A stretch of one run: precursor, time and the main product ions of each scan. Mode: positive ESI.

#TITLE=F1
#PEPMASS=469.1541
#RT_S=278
#m/z (Th)	relative abundance
86.0379	0.17
159.0821	0.21
201.2016	0.16
205.1091	0.15
221.0927	0.13
233.0772	0.47
235.1374	0.21
240.0885	0.12
249.1468	0.19
257.0771	0.15
259.1260	0.17
260.1327	0.12
261.0306	0.18
261.1088	1.00
262.1011	0.23
267.1846	0.21
269.1509	0.14
273.1747	0.18
274.1571	0.27
275.1902	0.19
297.1899	0.14
300.1404	0.17
326.1595	0.14
339.7921	0.13
371.0760	0.13
380.9861	0.14
389.3139	0.19
399.2275	0.17
401.1732	0.13
409.2552	0.15
415.2494	0.14
415.3224	0.13
435.2486	0.13
447.2026	0.13
466.3593	0.15
467.3465	0.17
//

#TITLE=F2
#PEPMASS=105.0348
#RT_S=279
#m/z (Th)	relative abundance
77.5745	0.04
105.0337	1.00
//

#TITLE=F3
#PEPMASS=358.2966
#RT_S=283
#m/z (Th)	relative abundance
87.0365	0.04
105.0379	0.11
111.1145	0.09
142.1263	0.08
149.0625	0.08
152.1102	0.08
153.0908	0.08
162.1218	0.06
163.0440	0.19
163.0771	1.00
172.1042	0.05
187.0649	0.06
189.0962	0.05
193.0594	0.07
215.1308	0.10
222.1143	0.05
223.1194	0.07
225.1180	0.09
228.0388	0.06
232.1024	0.05
239.9903	0.07
243.1030	0.06
244.1330	0.06
263.1020	0.07
266.2307	0.07
268.2132	0.06
271.1309	0.06
291.2275	0.07
321.1638	0.06
326.0803	0.10
339.1844	0.06
340.2520	0.05
341.1827	0.07
343.1587	0.12
356.2732	0.15
358.2988	0.35
//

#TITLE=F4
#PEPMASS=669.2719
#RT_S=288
#m/z (Th)	relative abundance
91.0540	0.05
139.0420	0.07
145.0864	0.05
168.0645	0.08
169.1015	0.12
172.0980	0.07
179.1129	0.06
185.1349	0.07
211.1331	0.06
227.1487	0.06
267.1588	0.09
278.0685	0.06
287.1549	0.06
309.1454	0.10
311.1805	0.05
330.1115	0.05
333.0414	0.05
335.2281	0.07
337.1070	0.10
337.2082	0.08
353.0994	0.07
353.1593	0.07
353.1968	0.07
353.2339	0.11
355.2565	0.08
371.1617	0.06
381.1949	0.06
407.1942	0.07
408.2004	0.07
489.1981	0.13
549.1854	0.09
549.2300	0.17
609.2451	0.22
610.2473	0.05
667.2874	0.08
669.2721	1.00
//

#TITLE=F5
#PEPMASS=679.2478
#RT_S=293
#m/z (Th)	relative abundance
163.0769	0.02
166.0853	0.02
175.1976	0.02
197.0903	0.02
209.0614	0.02
209.1133	0.02
223.1023	0.03
228.0656	0.02
242.1600	0.02
243.1006	0.03
252.2323	0.02
253.1369	0.02
265.0077	0.02
267.0990	0.02
285.1124	0.02
306.1753	0.02
323.0732	0.02
337.1081	0.52
338.1120	0.06
349.1968	0.02
351.2182	0.04
352.2163	0.03
365.0078	0.02
365.1354	1.00
366.1417	0.25
367.1075	0.02
367.1591	0.09
369.2121	0.02
371.2139	0.02
393.2575	0.02
435.2328	0.02
439.2657	0.03
676.4647	0.02
677.2694	0.03
677.3657	0.02
677.4235	0.03
//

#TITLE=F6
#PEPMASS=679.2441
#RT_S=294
#m/z (Th)	relative abundance
93.0703	0.02
107.0529	0.02
149.0647	0.02
171.1208	0.02
213.1185	0.02
223.0995	0.02
261.1673	0.02
266.1790	0.02
318.2361	0.02
320.1090	0.02
335.0884	0.02
337.0380	0.04
337.1072	0.57
337.1928	0.03
337.2180	0.03
338.0511	0.02
338.1099	0.10
349.1447	0.02
349.2057	0.02
359.2071	0.02
363.1701	0.02
364.1882	0.03
365.0477	0.04
365.1368	1.00
365.1926	0.02
366.1421	0.36
367.1245	0.04
367.1658	0.04
373.1389	0.02
385.1947	0.02
401.1688	0.02
413.1859	0.02
462.3077	0.02
489.2788	0.02
537.1736	0.02
677.4325	0.03
//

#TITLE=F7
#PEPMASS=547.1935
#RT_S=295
#m/z (Th)	relative abundance
135.0857	0.04
189.0957	0.03
194.1127	0.03
233.0790	0.20
234.0738	0.03
234.0916	0.03
267.1503	0.03
269.1363	0.03
282.1714	0.03
299.0056	0.04
307.0919	0.03
307.1775	0.05
335.0722	0.03
335.2212	0.03
337.0092	0.03
337.1068	1.00
337.9030	0.03
338.0341	0.03
338.0712	0.04
338.1096	0.32
338.2294	0.03
338.2580	0.03
363.1948	0.03
365.0583	0.03
369.1752	0.03
398.1926	0.03
407.1058	0.03
415.1994	0.03
416.2090	0.03
422.3022	0.03
488.2802	0.04
491.2375	0.03
529.3517	0.03
530.2794	0.04
544.2972	0.03
545.2642	0.04
//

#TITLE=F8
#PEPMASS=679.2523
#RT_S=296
#m/z (Th)	relative abundance
85.0637	0.02
115.0779	0.02
121.0663	0.02
172.0814	0.02
184.0782	0.03
230.1275	0.02
243.1075	0.02
279.0375	0.02
293.1883	0.02
327.0878	0.02
334.2152	0.02
335.0519	0.02
335.1014	0.04
335.2325	0.02
336.0948	0.03
336.2328	0.02
337.0288	0.03
337.1052	0.58
338.1094	0.15
339.1119	0.02
347.1331	0.02
351.1773	0.04
361.1603	0.02
362.1948	0.02
363.1995	0.02
364.8958	0.02
365.1371	1.00
365.2285	0.02
366.1446	0.29
366.2062	0.04
367.1505	0.05
367.2085	0.04
367.2532	0.02
369.2207	0.02
676.4691	0.02
677.2952	0.02
//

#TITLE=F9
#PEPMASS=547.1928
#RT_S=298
#m/z (Th)	relative abundance
105.0329	0.04
117.0645	0.04
132.0634	0.03
139.0581	0.04
143.1095	0.03
166.1359	0.03
183.0884	0.03
184.1177	0.04
191.0875	0.03
193.1204	0.03
209.0713	0.04
224.1460	0.03
233.0830	0.16
234.0779	0.08
261.1227	0.03
266.1273	0.05
283.0575	0.03
309.1783	0.03
310.2204	0.03
324.2222	0.03
335.2115	0.04
337.1051	1.00
338.0295	0.03
338.1097	0.22
339.1068	0.03
339.1696	0.04
357.1763	0.03
453.9432	0.03
465.2878	0.03
476.2821	0.03
485.3189	0.03
509.2663	0.04
529.2867	0.04
531.2470	0.03
545.2976	0.06
545.3311	0.09
//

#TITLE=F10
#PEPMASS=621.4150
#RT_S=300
#m/z (Th)	relative abundance
193.1036	0.02
195.1044	0.02
211.1366	0.02
222.0974	0.02
229.9952	0.02
233.1447	0.03
243.1219	0.02
246.1619	0.02
249.1133	0.02
274.1852	0.02
279.1590	0.03
294.1538	0.02
307.0970	1.00
307.1397	0.04
308.0987	0.19
308.2045	0.02
309.1064	0.03
309.1390	0.02
321.1154	0.02
325.0946	0.02
329.9555	0.02
330.2186	0.02
335.2397	0.02
336.2219	0.02
337.1055	0.24
338.1081	0.04
365.1208	0.03
365.1361	0.04
397.2445	0.02
409.2564	0.02
475.0427	0.02
490.2489	0.02
505.3099	0.02
619.2897	0.02
619.3891	0.03
621.4186	0.58
//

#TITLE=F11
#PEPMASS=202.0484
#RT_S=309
#m/z (Th)	relative abundance
107.0887	0.15
110.1093	0.06
183.1025	0.19
183.1753	0.18
202.0498	1.00
//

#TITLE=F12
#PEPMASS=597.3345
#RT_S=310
#m/z (Th)	relative abundance
117.0848	0.24
139.0696	0.27
154.1074	0.27
168.1330	0.25
189.0939	0.33
200.0680	0.22
207.1462	0.44
213.1208	0.37
235.1671	0.28
236.1586	0.33
252.1946	0.26
255.0985	0.27
261.1216	0.21
273.1584	0.33
309.0327	0.28
312.1367	0.27
315.1140	0.23
335.2152	0.41
337.0642	0.26
337.1038	0.47
343.2982	0.29
352.1718	0.25
356.1609	0.24
360.1992	0.26
362.2228	0.23
392.2597	0.23
400.2112	0.23
409.2006	0.27
410.2134	0.24
437.1930	0.28
453.1317	0.26
594.3712	0.31
594.4382	0.23
595.2431	0.28
595.3565	0.84
597.3304	1.00
//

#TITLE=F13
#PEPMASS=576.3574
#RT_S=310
#m/z (Th)	relative abundance
125.0968	0.11
143.1109	0.08
165.0726	0.10
189.1078	0.07
193.0916	0.06
209.1250	0.07
227.1320	0.10
245.1467	0.07
261.0679	0.09
261.1109	0.77
262.1193	0.12
295.1940	0.07
295.2326	0.09
311.1286	0.18
335.2218	0.28
337.1055	1.00
338.0258	0.06
338.0681	0.08
338.1202	0.20
339.1039	0.09
341.2378	0.07
365.1355	0.90
366.0700	0.07
366.1141	0.08
366.1452	0.14
367.2010	0.08
369.1978	0.07
370.1938	0.07
387.2354	0.08
397.3106	0.09
407.2699	0.07
457.2583	0.06
459.2573	0.07
465.2893	0.07
527.1936	0.07
559.3433	0.11
//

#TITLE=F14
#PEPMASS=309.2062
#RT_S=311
#m/z (Th)	relative abundance
99.0727	0.13
111.0804	0.11
123.1139	0.10
137.0968	0.11
155.1112	0.09
165.0977	0.15
167.0881	0.11
167.1035	0.09
175.1249	0.11
177.1270	0.09
179.0935	0.15
188.1442	0.11
191.0881	0.08
199.1308	0.10
203.1936	0.09
235.1427	0.10
245.1105	0.10
245.2078	0.11
248.2041	0.09
261.1552	0.09
262.2019	0.08
263.1764	0.08
273.1897	0.30
274.1991	0.08
281.2228	0.09
290.2134	0.10
291.0510	0.09
291.0918	0.11
291.1382	0.09
291.1892	1.00
292.1728	0.11
293.1541	0.12
293.2077	0.17
307.1165	0.10
307.1823	0.26
309.2016	0.52
//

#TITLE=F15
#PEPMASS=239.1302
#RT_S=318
#m/z (Th)	relative abundance
105.0034	0.08
105.0332	0.23
105.0638	0.13
106.0393	0.11
146.8990	0.03
151.0678	0.08
163.0508	0.18
163.0790	1.00
164.0780	0.24
165.0847	0.10
221.1603	0.07
226.0508	0.09
//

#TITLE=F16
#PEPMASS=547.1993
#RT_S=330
#m/z (Th)	relative abundance
89.0372	0.02
93.0706	0.02
107.0895	0.02
125.0918	0.02
136.0443	0.02
187.1075	0.02
187.1313	0.02
193.1229	0.02
194.1216	0.02
197.0769	0.02
218.1353	0.02
222.1571	0.02
233.0805	0.12
234.0844	0.03
241.2025	0.02
251.0754	0.02
252.2093	0.02
293.2001	0.02
308.1981	0.02
318.2004	0.01
337.0224	0.03
337.1049	1.00
338.1095	0.19
339.1114	0.07
346.2224	0.02
349.0640	0.02
375.1920	0.01
413.2459	0.02
429.2571	0.01
445.2292	0.02
451.0469	0.02
513.3362	0.02
527.3710	0.02
544.3145	0.01
545.1239	0.02
545.3264	0.05
//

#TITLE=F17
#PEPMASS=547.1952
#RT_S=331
#m/z (Th)	relative abundance
105.0375	0.02
109.0865	0.02
113.1022	0.02
123.0423	0.02
126.0581	0.02
149.0155	0.02
149.0467	0.02
149.0659	0.04
153.0972	0.02
193.0011	0.02
193.1239	0.02
201.1741	0.02
222.0964	0.02
227.1302	0.02
230.2241	0.02
233.0807	0.10
233.1919	0.02
235.0647	0.02
236.0321	0.02
279.9095	0.02
335.1879	0.02
335.2141	0.02
337.0426	0.07
337.1032	1.00
338.1103	0.17
339.1136	0.05
355.2311	0.02
373.2209	0.02
403.2127	0.02
467.3492	0.02
544.3708	0.05
544.4221	0.02
545.1701	0.02
545.3120	0.08
545.3346	0.06
545.3803	0.02
//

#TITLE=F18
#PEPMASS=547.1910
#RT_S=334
#m/z (Th)	relative abundance
127.1029	0.02
133.0889	0.02
137.0968	0.02
149.0571	0.02
157.1206	0.02
165.0546	0.02
167.0734	0.02
173.1348	0.02
179.1401	0.02
196.1335	0.02
221.1645	0.02
227.0972	0.02
233.0750	0.15
234.0855	0.05
234.1343	0.03
244.1426	0.02
251.1674	0.02
262.1451	0.02
321.8666	0.02
334.2236	0.02
337.0374	0.06
337.1040	1.00
337.2294	0.07
338.1118	0.11
338.2311	0.04
339.0789	0.03
339.1066	0.03
339.2639	0.03
346.1894	0.02
363.2211	0.02
382.2881	0.02
456.2355	0.02
510.2427	0.02
513.3174	0.02
545.3041	0.06
545.3485	0.08
//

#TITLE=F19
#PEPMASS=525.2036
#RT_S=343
#m/z (Th)	relative abundance
109.0706	0.08
117.0849	0.11
125.0985	0.11
126.0854	0.11
127.0754	0.08
137.0734	0.10
143.1144	0.10
157.1269	0.08
166.0934	0.08
181.0758	0.12
186.0125	0.09
195.0623	0.11
211.0846	0.09
211.1249	0.12
211.1900	0.13
241.1745	0.09
251.1205	0.19
261.1016	0.19
262.2264	0.09
277.1322	0.09
277.2316	0.12
281.1406	0.17
293.2108	0.17
295.2337	0.14
305.0705	0.12
305.1541	0.09
352.2187	0.10
353.1703	0.09
365.2607	0.09
409.1382	0.19
420.7307	0.09
492.2985	0.09
504.3932	0.10
523.2460	0.14
523.3205	0.28
525.2054	1.00
//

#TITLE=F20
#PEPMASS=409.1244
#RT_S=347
#m/z (Th)	relative abundance
99.0805	0.32
112.1155	0.21
113.0802	0.19
131.0750	0.22
139.0263	0.25
147.1185	0.18
148.0669	0.21
156.0665	0.19
163.0820	0.17
169.0871	0.22
175.0889	0.26
177.1637	0.24
188.1541	0.25
192.1087	0.19
192.1340	0.14
196.1432	0.18
217.1892	0.21
220.1713	0.14
221.1343	0.14
253.1277	0.18
265.2796	0.16
292.1745	0.23
293.2160	0.24
297.2614	0.34
301.1015	0.14
315.1145	0.15
321.2355	0.21
322.3581	0.14
341.2698	0.14
370.2899	0.18
389.2489	0.12
391.2721	0.27
392.3263	0.14
407.1877	0.16
407.2327	0.36
409.1234	1.00
//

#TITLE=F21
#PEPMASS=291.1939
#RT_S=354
#m/z (Th)	relative abundance
83.9865	0.02
119.0480	0.07
137.1059	0.10
138.0974	0.04
150.0940	0.04
151.1082	0.07
185.1490	0.11
207.0731	0.09
223.1448	0.06
235.1900	0.06
237.1975	0.04
239.9754	0.02
250.1916	0.07
253.1550	0.06
255.1897	0.06
255.2261	0.04
256.2402	0.02
257.1976	0.03
271.2430	0.04
272.2366	0.05
275.2025	0.08
283.1560	0.07
289.0765	0.02
291.1909	1.00
//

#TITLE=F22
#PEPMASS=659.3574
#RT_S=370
#m/z (Th)	relative abundance
133.0735	0.13
175.0950	0.18
177.1049	0.13
179.1071	0.07
179.1216	0.07
188.0695	0.08
191.0964	0.09
193.1080	0.10
211.1358	0.09
227.1321	0.09
229.1531	0.07
247.2015	0.11
248.2030	0.07
253.1388	0.07
265.1543	0.08
273.2206	0.09
281.2499	0.08
283.1818	0.07
289.2471	0.07
291.1894	0.09
291.2079	0.09
291.2295	0.14
353.2211	0.08
364.2739	0.07
365.1388	1.00
366.1400	0.13
367.1277	0.10
396.7449	0.07
398.2553	0.07
451.2159	0.09
452.2859	0.08
455.1828	0.08
481.1712	0.07
507.2586	0.13
605.4294	0.10
635.3533	0.07
//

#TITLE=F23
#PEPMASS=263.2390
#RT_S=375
#m/z (Th)	relative abundance
94.0694	0.17
95.0855	0.40
107.0870	0.38
109.0751	0.19
109.0997	0.33
113.1026	0.43
119.0377	0.40
131.0849	0.30
149.1318	0.40
161.1282	0.31
177.1075	0.38
179.1430	0.42
179.1716	0.29
245.2226	0.73
245.2356	1.00
246.2272	0.20
259.1318	0.39
261.0562	0.24
//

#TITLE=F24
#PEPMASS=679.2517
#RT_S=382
#m/z (Th)	relative abundance
89.0597	0.02
131.0438	0.02
133.0878	0.02
143.1060	0.02
177.1147	0.06
179.1062	0.01
185.0787	0.01
261.2171	0.02
261.2349	0.01
291.2356	0.02
292.2446	0.02
305.2509	0.01
335.2542	0.01
337.0166	0.01
337.1045	0.48
337.2288	0.01
338.1060	0.07
339.1188	0.01
353.2018	0.02
365.0311	0.03
365.1369	1.00
366.1391	0.22
367.1474	0.05
379.1590	0.03
380.1554	0.02
381.1337	0.02
451.2318	0.01
474.3247	0.01
597.2883	0.01
597.3176	0.01
661.4465	0.01
662.4575	0.01
676.4474	0.01
677.2808	0.02
677.3566	0.01
677.4283	0.04
//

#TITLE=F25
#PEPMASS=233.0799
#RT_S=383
#m/z (Th)	relative abundance
141.9281	0.03
233.0818	1.00
//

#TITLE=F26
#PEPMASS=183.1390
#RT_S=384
#m/z (Th)	relative abundance
83.2683	0.04
97.0646	0.09
183.1409	1.00
//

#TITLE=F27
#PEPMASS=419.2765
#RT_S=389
#m/z (Th)	relative abundance
89.0589	0.02
93.0747	0.02
105.0360	0.09
111.1273	0.02
125.1370	0.02
133.0822	0.06
163.0768	0.32
164.0777	0.05
165.0804	0.02
177.0544	0.02
177.1158	0.03
198.1850	0.02
221.1075	0.03
221.1345	0.02
235.0423	0.02
239.1009	0.02
239.1482	0.08
249.2103	0.02
265.1124	0.02
283.2340	0.02
288.1220	0.02
293.1371	0.03
294.1429	0.02
301.1292	0.04
319.2206	0.02
325.2111	0.02
327.1649	0.04
334.1543	0.02
393.2148	0.02
401.1947	0.03
401.2163	0.03
402.2045	0.02
417.1851	0.02
417.2317	0.02
417.2943	0.02
419.2766	1.00
//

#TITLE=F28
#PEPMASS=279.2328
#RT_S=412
#m/z (Th)	relative abundance
87.9462	0.26
93.0726	0.22
95.0517	0.22
95.0882	1.00
96.0912	0.19
97.1034	0.30
109.0909	0.18
111.0829	0.22
123.1179	0.62
125.1295	0.25
128.1126	0.17
137.1359	0.25
142.1258	0.22
147.1009	0.23
149.0253	0.23
151.1195	0.19
169.1461	0.13
175.1611	0.33
177.1611	0.18
179.1485	0.30
181.0659	0.22
181.1236	0.18
185.1442	0.19
187.1510	0.14
189.1363	0.12
194.1129	0.19
195.1297	0.15
224.1686	0.26
233.2254	0.14
235.2478	0.14
237.1020	0.15
245.2188	0.15
261.2032	0.14
263.1667	0.15
263.2336	0.86
277.2122	0.36
//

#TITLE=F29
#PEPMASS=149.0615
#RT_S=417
#m/z (Th)	relative abundance
105.0286	0.15
106.0394	0.09
149.0627	1.00
//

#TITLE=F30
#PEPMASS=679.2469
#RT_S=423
#m/z (Th)	relative abundance
175.1487	0.02
177.1689	0.01
182.0716	0.02
187.1443	0.02
221.1005	0.02
227.1210	0.02
235.1048	0.01
235.1331	0.01
243.0895	0.05
244.1176	0.02
261.2241	0.01
271.0651	0.02
275.1479	0.02
289.1246	0.01
333.1887	0.02
334.2208	0.02
337.0961	0.42
338.1074	0.11
351.2155	0.01
351.2497	0.02
355.2841	0.01
365.1367	1.00
366.0177	0.02
366.1379	0.22
367.1399	0.03
367.2589	0.01
379.2370	0.01
384.2647	0.03
385.1700	0.02
425.3130	0.02
445.2366	0.02
508.7632	0.02
676.5146	0.02
677.3657	0.03
677.4802	0.16
677.5889	0.02
//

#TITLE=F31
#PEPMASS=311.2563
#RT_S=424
#m/z (Th)	relative abundance
93.0525	0.70
123.1125	0.24
162.0774	0.27
163.0847	1.00
165.1276	0.50
173.1107	0.64
177.1646	0.65
181.0878	0.64
182.0413	0.39
185.1587	0.61
190.9415	0.67
197.1985	0.59
227.2058	0.83
239.2345	0.58
249.2076	0.59
255.1371	0.73
256.2297	0.61
265.2265	0.74
275.2025	0.71
275.2713	0.24
277.2472	0.76
278.1701	0.67
293.2021	0.77
294.2991	0.20
//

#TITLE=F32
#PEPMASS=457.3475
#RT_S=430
#m/z (Th)	relative abundance
97.1005	0.10
107.0843	0.13
109.0658	0.09
135.1001	0.10
137.1346	0.11
139.1186	0.14
140.1081	0.08
151.1076	0.11
161.1376	0.12
166.1182	0.10
201.1604	0.11
207.0710	0.13
211.2081	0.09
229.1206	0.11
233.1603	0.11
246.1120	0.12
257.0661	0.09
271.0622	0.09
274.2033	0.10
277.2591	0.10
309.1327	0.10
313.2451	0.10
325.2877	0.10
326.2751	0.14
327.1481	0.14
331.1721	0.12
407.0637	0.09
411.3411	0.10
412.3614	0.10
413.3324	0.09
437.3589	0.22
439.3277	0.23
439.3688	0.13
455.1822	0.14
455.3490	0.27
457.3542	1.00
//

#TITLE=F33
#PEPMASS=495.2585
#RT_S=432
#m/z (Th)	relative abundance
103.0805	0.02
113.0972	0.03
119.0774	0.02
127.0769	0.02
174.1358	0.03
199.1549	0.02
219.0623	0.03
219.2217	0.02
220.2158	0.02
223.0683	0.03
237.2215	0.02
265.2627	0.02
270.9808	0.02
277.1786	0.02
283.1612	0.03
285.2323	0.02
309.1015	0.02
326.2925	0.02
327.0657	0.08
366.2028	0.02
378.3557	0.02
383.0230	0.03
383.0724	0.02
383.1296	0.23
384.1265	0.06
439.1912	0.30
440.1737	0.06
440.1981	0.07
457.3177	0.04
463.4248	0.02
476.3386	0.02
479.3696	0.04
479.3985	0.03
493.3417	0.10
493.4363	0.02
495.2583	1.00
//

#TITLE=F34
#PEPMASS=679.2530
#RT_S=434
#m/z (Th)	relative abundance
88.0798	0.02
175.1538	0.02
177.1146	0.03
186.0692	0.02
195.1018	0.05
200.1505	0.02
207.0639	0.02
233.0746	0.02
242.2136	0.02
245.1356	0.03
255.1554	0.02
279.2158	0.02
282.2712	0.03
293.1996	0.03
295.2254	0.03
313.1498	0.02
337.1069	0.43
338.1104	0.13
339.1060	0.04
364.2144	0.03
365.0584	0.06
365.1351	1.00
366.1379	0.21
367.1486	0.06
369.2879	0.02
395.2222	0.04
395.2448	0.03
395.3105	0.02
397.2514	0.02
457.1257	0.03
676.4425	0.02
676.5221	0.03
677.2205	0.04
677.2626	0.05
677.4789	0.30
679.2440	0.03
//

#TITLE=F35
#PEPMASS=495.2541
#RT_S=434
#m/z (Th)	relative abundance
135.1022	0.07
149.0575	0.13
165.1277	0.06
167.1437	0.09
196.1738	0.07
207.0673	0.12
212.1042	0.10
215.1785	0.07
237.2229	0.14
256.2299	0.09
260.2114	0.07
264.2099	0.07
284.1790	0.08
285.0479	0.09
288.2057	0.08
293.1372	0.07
294.2414	0.07
332.2314	0.07
337.2679	0.08
338.1092	0.07
338.1481	0.07
349.2450	0.07
351.2023	0.07
355.2229	0.08
367.1837	0.07
440.2061	0.07
447.3730	0.07
465.3563	0.07
475.3639	0.07
476.3721	0.08
479.3322	0.09
481.3519	0.07
493.2177	0.08
493.3305	1.00
493.3860	0.08
495.2524	0.43
//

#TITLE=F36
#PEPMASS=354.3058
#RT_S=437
#m/z (Th)	relative abundance
95.0894	0.23
97.1043	0.19
116.0698	1.00
140.0149	0.05
173.0972	0.11
181.2029	0.12
203.1868	0.14
258.2007	0.15
263.2039	0.11
267.1876	0.12
279.2271	0.11
289.2360	0.16
295.3017	0.19
308.2533	0.09
310.2590	0.05
313.2493	0.07
319.2553	0.08
320.2979	0.07
331.2807	0.15
331.3065	0.22
332.3015	0.11
332.7024	0.03
334.9877	0.06
335.3024	0.19
352.2218	0.21
352.2561	0.12
//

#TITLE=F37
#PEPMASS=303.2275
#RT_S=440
#m/z (Th)	relative abundance
78.0664	0.25
145.0568	0.61
145.0857	0.99
153.1490	0.48
188.0694	1.00
199.1265	0.25
202.0244	0.35
234.8797	0.25
241.1810	0.69
251.1907	0.85
278.7934	0.25
285.2669	0.86
298.3074	0.25
301.2194	0.72
301.2631	0.72
//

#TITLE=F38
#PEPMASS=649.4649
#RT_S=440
#m/z (Th)	relative abundance
195.0897	0.06
207.0994	0.18
209.1162	0.07
221.0771	0.04
221.1145	0.14
225.1080	0.03
234.0761	0.03
234.1221	0.14
235.1259	0.07
236.1331	0.04
247.1221	0.03
249.1031	0.03
249.1541	0.06
251.1215	0.20
263.1654	0.03
281.1355	0.08
296.2530	0.03
307.2680	0.04
309.2006	0.03
319.2229	0.06
321.2146	0.06
321.2457	0.04
335.2232	0.03
337.0151	0.06
337.1057	1.00
338.1112	0.22
351.2120	0.10
353.2166	0.05
365.1355	0.05
393.2286	0.04
646.3679	0.03
646.4573	0.03
647.3189	0.02
647.4356	0.07
647.5308	0.03
649.4665	0.15
//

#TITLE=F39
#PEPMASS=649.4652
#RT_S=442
#m/z (Th)	relative abundance
109.0929	0.02
163.1166	0.02
191.1461	0.02
195.0926	0.04
207.1036	0.14
209.0920	0.03
225.1073	0.02
234.1228	0.06
235.1051	0.03
247.1265	0.03
249.1368	0.04
251.1273	0.11
252.1330	0.04
252.2155	0.02
281.1266	0.05
309.2042	0.02
319.2245	0.05
320.2119	0.03
321.2424	0.04
322.2459	0.07
335.2066	0.03
337.0304	0.04
337.1059	1.00
338.0438	0.02
338.1049	0.15
347.1858	0.03
351.2184	0.11
352.2133	0.03
353.2541	0.04
365.1348	0.04
366.1478	0.03
367.1514	0.04
647.3183	0.03
647.3976	0.02
647.4505	0.06
649.4657	0.13
//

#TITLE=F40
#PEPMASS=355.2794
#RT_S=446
#m/z (Th)	relative abundance
95.0795	0.46
103.0535	0.34
110.8463	0.16
113.0261	0.62
123.1165	0.38
131.0888	0.62
135.0815	0.36
151.8597	0.26
165.1372	0.39
185.1245	0.38
191.0905	0.38
195.1354	0.39
201.1507	0.41
222.0306	0.54
247.2403	0.20
253.2984	0.30
265.1633	0.23
313.3105	0.50
331.2994	1.00
336.2819	0.24
336.3612	0.34
337.3172	0.34
339.2043	0.58
339.2823	0.17
350.3133	0.10
351.7753	0.12
352.3746	0.14
//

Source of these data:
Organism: Homo sapiens
MS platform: maXis
Treatment: decomposition of donor body outdoors
Method: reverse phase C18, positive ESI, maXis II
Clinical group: deceased
Extract: 80% methanol
Material: skin swab
Data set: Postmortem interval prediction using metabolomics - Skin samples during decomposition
